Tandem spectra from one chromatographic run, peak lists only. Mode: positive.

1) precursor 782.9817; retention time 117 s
(510.3653) 10000
(782.9704) 5864
(751.8836) 1635
(529.3076) 1542
(184.0727) 1516
(529.3494) 1371
(104.1093) 1107
(529.3273) 1028
(510.3388) 817

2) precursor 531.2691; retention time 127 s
(531.2737) 10000
(119.0855) 2622
(411.1874) 603
(133.0660) 601
(397.2001) 558
(263.1325) 334
(307.1175) 251
(243.1009) 223
(488.2596) 120
(235.1391) 103
(471.2773) 94
(472.2941) 85
(235.1561) 83

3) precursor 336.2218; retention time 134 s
(295.1921) 10000
(268.2640) 5124
(319.2611) 484
(336.2175) 463
(319.2328) 427
(163.1038) 366
(301.1609) 332
(319.3018) 313
(301.2762) 304

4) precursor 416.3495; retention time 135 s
(416.3520) 10000
(296.1999) 4607
(59.0627) 3184
(295.1949) 1379
(356.2249) 1101
(399.3491) 876
(381.3375) 644
(399.2475) 477
(297.2763) 451
(175.0214) 286
(399.3188) 250
(356.2483) 236
(111.0499) 216
(297.2055) 216
(355.2207) 214
(371.3408) 175

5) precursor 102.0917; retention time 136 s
(60.0473) 10000
(102.0929) 9139
(60.0842) 2005

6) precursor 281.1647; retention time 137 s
(151.0278) 10000
(150.0254) 8179
(149.0231) 5840
(281.1677) 3210
(207.0902) 1891
(206.0879) 789
(122.0324) 547
(121.0270) 404
(205.0822) 374

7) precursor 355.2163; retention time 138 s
(295.1936) 10000
(355.2157) 2529
(296.2002) 620
(149.0214) 348
(313.2045) 324

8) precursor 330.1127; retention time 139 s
(149.0232) 10000
(330.1128) 9596
(313.1432) 9311
(91.0549) 6879
(205.0838) 4834
(313.2749) 2217
(281.2439) 1111
(312.1007) 922
(239.0688) 879
(263.2384) 747
(315.0844) 664
(312.3233) 662
(238.0520) 594
(295.2943) 396
(100.0737) 382
(272.2608) 380
(313.1932) 344
(123.1172) 312

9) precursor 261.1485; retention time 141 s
(98.9740) 10000
(141.0010) 6799
(99.9802) 5111
(158.9950) 3610
(159.9978) 3105
(140.0004) 2178
(98.9864) 2035
(201.0231) 1450
(201.1038) 1160
(160.1129) 1035

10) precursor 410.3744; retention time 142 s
(410.3735) 10000
(59.0630) 2233
(393.2892) 2014
(132.1378) 1273
(150.0277) 926
(149.0294) 895
(151.0324) 591
(375.3267) 311
(393.3291) 212
(392.3556) 212
(149.0119) 196
(172.1525) 140
(155.1125) 133

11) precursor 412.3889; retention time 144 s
(412.3869) 10000
(376.3195) 4050
(59.0620) 2793
(395.3813) 450
(394.3976) 393
(395.3453) 225
(371.1977) 218
(395.3130) 169
(377.3539) 161
(327.2256) 153
(100.1072) 141
(88.1130) 133

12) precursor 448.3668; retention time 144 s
(59.0630) 10000
(413.3368) 7769
(367.3448) 7327
(208.9515) 6907
(413.2712) 5828
(390.3364) 3778
(388.2436) 2511
(307.1817) 2233
(88.1139) 1794
(74.0963) 1645
(388.2575) 1256
(385.3386) 1251
(303.2598) 1109
(135.1134) 741

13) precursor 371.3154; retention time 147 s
(371.3193) 10000
(129.0540) 3411
(354.3510) 3378
(326.3046) 2712
(59.0645) 2413
(111.0425) 2129
(353.2980) 1349
(147.0673) 1181
(354.3330) 1131
(101.0631) 824
(311.2542) 724
(298.2067) 531
(228.1336) 465
(214.1625) 450
(259.1802) 413
(337.3012) 376
(259.1955) 330
(241.1731) 318
(241.1884) 318
(71.0849) 259
(57.0725) 232
(326.3347) 185
(55.0577) 152
(154.0851) 127

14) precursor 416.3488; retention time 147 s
(416.3490) 10000
(59.0634) 4248
(399.3509) 583
(381.3455) 406
(399.3326) 356
(381.3330) 298
(191.1447) 219
(129.0591) 201
(381.2470) 155
(378.3313) 154
(59.0887) 152
(175.0173) 131

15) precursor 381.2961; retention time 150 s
(321.2088) 10000
(381.2975) 3062
(102.1276) 426

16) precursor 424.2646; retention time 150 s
(424.2610) 10000
(323.2176) 2216
(105.0719) 2088
(301.1624) 1783
(322.2112) 1275
(364.2506) 1199
(407.3371) 972
(321.2128) 778
(407.3569) 711
(364.2807) 672
(239.1475) 645
(251.1319) 614
(383.2336) 574
(407.2976) 569
(342.3030) 456
(71.0627) 386
(89.0570) 366
(389.3389) 347
(382.2312) 344
(237.1466) 325
(382.2643) 275
(379.2980) 274
(364.1987) 269
(59.0642) 262
(133.0864) 244
(102.1288) 214
(406.3411) 213
(406.3703) 213
(406.3923) 213
(225.1406) 211
(223.1142) 210
(389.2488) 208
(329.1811) 192
(323.1932) 190
(305.2287) 185
(140.1415) 167

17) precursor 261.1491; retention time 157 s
(98.9752) 10000
(140.0008) 6034
(158.9897) 4501
(160.0016) 3869
(141.0055) 1816
(123.0806) 1697
(99.9764) 1529
(159.0349) 643

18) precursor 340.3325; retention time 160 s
(59.0626) 10000
(340.3276) 8711
(322.3468) 4071
(256.2643) 3446
(323.3000) 2405
(282.2843) 1876
(323.2861) 821
(313.3320) 808
(323.1960) 616
(322.3060) 615
(149.1333) 558
(256.2872) 548
(127.0809) 386
(69.0742) 380

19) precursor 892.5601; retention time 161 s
(256.2626) 10000
(892.5630) 9028
(502.4570) 1821

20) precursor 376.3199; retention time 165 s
(376.3220) 10000
(341.3022) 1636
(359.3163) 1033
(267.2662) 345
(249.2534) 334
(256.9626) 263
(341.3224) 167
(302.1875) 163
(274.9247) 156
(359.2013) 134
(81.0692) 127
(272.9099) 116
(123.1256) 104
(341.1382) 87
(256.9824) 75
(209.1268) 68
(359.2941) 67
(69.0685) 59
(88.1137) 55

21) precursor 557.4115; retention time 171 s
(557.4116) 10000
(374.1019) 3342
(548.8979) 3308
(522.4018) 2225
(357.0682) 1702
(256.3069) 1287
(413.2734) 1188
(133.0830) 1095
(257.3093) 898
(225.0698) 876
(177.1075) 859
(548.9349) 856
(540.2755) 849
(371.1116) 703
(540.3823) 679
(279.0890) 651
(268.9965) 639
(371.2409) 563
(358.0766) 553
(224.0717) 547
(223.0661) 545
(89.0643) 528
(167.1553) 472
(356.0973) 414
(283.1710) 369
(279.1736) 366
(177.1203) 356
(252.1040) 348
(410.3018) 296
(385.2677) 287
(73.0666) 250
(282.0546) 245
(270.0020) 240
(225.0535) 183
(150.0603) 179
(495.1581) 163

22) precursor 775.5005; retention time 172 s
(775.4930) 10000
(766.9853) 7495
(291.2400) 410
(715.4593) 367
(247.2004) 324
(715.3002) 275
(133.0826) 267
(385.2594) 253

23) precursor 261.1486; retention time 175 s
(98.9774) 10000
(159.9986) 5031
(99.9830) 4724
(219.2373) 2945
(140.0005) 2940
(201.0499) 2820
(159.0289) 2509
(158.9933) 2507
(144.9247) 2393
(141.0044) 2362
(226.1478) 1496
(160.0397) 1258
(147.0906) 1206

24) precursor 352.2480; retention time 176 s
(352.2509) 10000
(74.0970) 8364
(335.2945) 2603
(334.3010) 1205
(334.3242) 1205
(109.0998) 688
(256.2899) 633
(127.0854) 446
(279.0825) 440
(88.1133) 371
(149.0262) 322
(256.3069) 316

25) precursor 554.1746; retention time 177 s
(371.1042) 10000
(355.0699) 8350
(554.1819) 4377
(223.0619) 3103
(281.0497) 2446
(266.9977) 2384
(207.0311) 1633
(537.4362) 1281
(537.1546) 1058
(537.4196) 966
(341.0180) 513
(445.1363) 489
(297.0857) 439
(89.0575) 437
(519.1450) 316

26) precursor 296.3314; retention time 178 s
(149.0232) 10000
(296.3298) 2197
(279.1586) 2152
(205.0866) 1779

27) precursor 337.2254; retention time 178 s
(59.0624) 10000
(279.0915) 1100

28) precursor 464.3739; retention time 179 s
(464.3696) 10000
(74.0975) 5562
(207.0323) 887
(223.0571) 875
(431.0868) 663
(341.0165) 590
(186.1196) 581
(256.2959) 511
(59.0674) 491
(381.1749) 416
(447.3172) 338
(223.0803) 318
(165.0891) 274
(377.2184) 207

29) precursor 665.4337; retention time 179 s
(656.9163) 10000
(665.4299) 6709
(593.8607) 584
(229.1983) 580
(497.2716) 534
(184.0737) 520
(205.0783) 480
(565.3196) 456
(247.2161) 452
(550.4944) 450
(521.2866) 438
(335.2535) 351
(593.8727) 350
(133.0782) 332
(522.2683) 328
(280.1490) 321

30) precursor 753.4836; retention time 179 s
(744.9637) 10000
(753.4871) 8110
(744.9965) 3289
(413.2744) 980
(301.1109) 837
(257.2910) 464
(301.1035) 334

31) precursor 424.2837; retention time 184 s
(424.2787) 10000
(237.1483) 3362
(407.3426) 1616
(266.1481) 1328
(422.2645) 919
(323.2264) 491
(239.1447) 450
(88.1118) 309
(265.1526) 306
(96.9915) 278
(109.9989) 263
(406.3515) 253
(257.3011) 201
(406.3977) 189
(366.3490) 180
(310.1503) 165
(389.3446) 124

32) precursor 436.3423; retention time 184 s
(436.3380) 10000
(149.0221) 3772
(391.2816) 3206
(279.1544) 1175
(167.0329) 1105
(419.3785) 825
(383.3272) 573
(377.1419) 569
(376.3088) 568
(261.0421) 562
(377.1320) 356
(418.3798) 300
(395.2951) 218
(113.1307) 214
(376.3279) 213
(195.1219) 204
(183.9480) 199
(71.0874) 185
(261.0543) 177
(217.0470) 162
(418.4173) 150
(261.1497) 144
(279.1835) 122
(261.1643) 118

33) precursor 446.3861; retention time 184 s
(446.3881) 10000
(429.2534) 1364
(59.0621) 1279
(309.2108) 810
(60.0652) 612
(283.1643) 443
(429.3010) 409
(429.3623) 409
(411.3394) 267
(113.0594) 140
(60.0832) 102

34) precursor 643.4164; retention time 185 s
(634.9009) 10000
(643.4086) 7612
(257.3046) 2214
(291.2268) 1469
(256.2976) 1378
(635.3906) 1001
(571.8273) 897
(365.1336) 844
(571.8500) 528
(581.1514) 425
(247.2172) 416
(121.0642) 330
(563.3263) 314
(541.4005) 308

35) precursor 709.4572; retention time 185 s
(709.4597) 10000
(700.9393) 2502
(431.2421) 1733
(524.4559) 991
(700.9599) 889
(291.2298) 792
(184.0752) 713
(647.1746) 629
(565.2669) 588
(319.1054) 331
(365.3217) 236
(318.1090) 221
(242.2786) 193
(700.9943) 164
(301.1341) 107

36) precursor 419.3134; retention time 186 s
(419.3109) 10000
(149.0215) 1512
(383.2618) 856
(309.2162) 833
(402.3357) 731
(275.1616) 635
(149.0380) 556
(301.1508) 474
(401.2465) 438
(401.3539) 438
(242.2947) 425
(127.1442) 411
(71.0860) 399
(167.0331) 353
(309.1991) 352
(85.1058) 320
(135.0773) 318
(365.3240) 313
(135.1126) 254
(219.0819) 243
(191.1378) 227
(213.1158) 160
(383.2329) 107
(363.3089) 104
(242.2739) 85
(59.0617) 84

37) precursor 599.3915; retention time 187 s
(590.8805) 10000
(599.3851) 8979
(291.2366) 868
(286.3161) 861
(209.0761) 635
(539.1626) 608
(527.8074) 566
(591.3777) 562
(219.0813) 547
(539.1866) 537
(539.2057) 537
(467.2200) 500
(301.1344) 481
(71.0895) 442
(539.2493) 358
(367.2757) 354
(487.4247) 306

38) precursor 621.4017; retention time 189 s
(621.4010) 10000
(612.8893) 7861
(613.3661) 1698
(209.1149) 991
(291.2349) 975
(257.0772) 825
(367.2913) 767
(256.3016) 686
(343.3686) 635
(549.8335) 603
(247.2007) 539
(343.1692) 529
(342.3695) 423
(561.0809) 406
(89.0590) 404
(449.2742) 363
(342.3918) 317
(256.3230) 274
(556.2518) 269
(549.7960) 268

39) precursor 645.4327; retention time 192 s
(301.1425) 10000
(367.2767) 2228
(301.0750) 613
(585.4089) 589

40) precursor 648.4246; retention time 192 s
(648.4298) 10000
(507.4052) 3496
(257.3040) 1860
(607.4847) 1495
(323.2282) 1298
(256.2968) 1163
(259.1529) 1108
(339.2859) 1002
(390.2866) 842
(310.1475) 584
(307.0979) 332
(323.2125) 280
(258.3021) 279
(464.3130) 272
(304.2599) 220
(185.1100) 172
(258.3175) 152
(133.1039) 146
(339.3102) 116
(125.1025) 106

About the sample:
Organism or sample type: Mus musculus
Treatment: high-fat diet
Strain: C57BL/6
Time: 24 weeks of age
Material: dorsal root ganglia
Study: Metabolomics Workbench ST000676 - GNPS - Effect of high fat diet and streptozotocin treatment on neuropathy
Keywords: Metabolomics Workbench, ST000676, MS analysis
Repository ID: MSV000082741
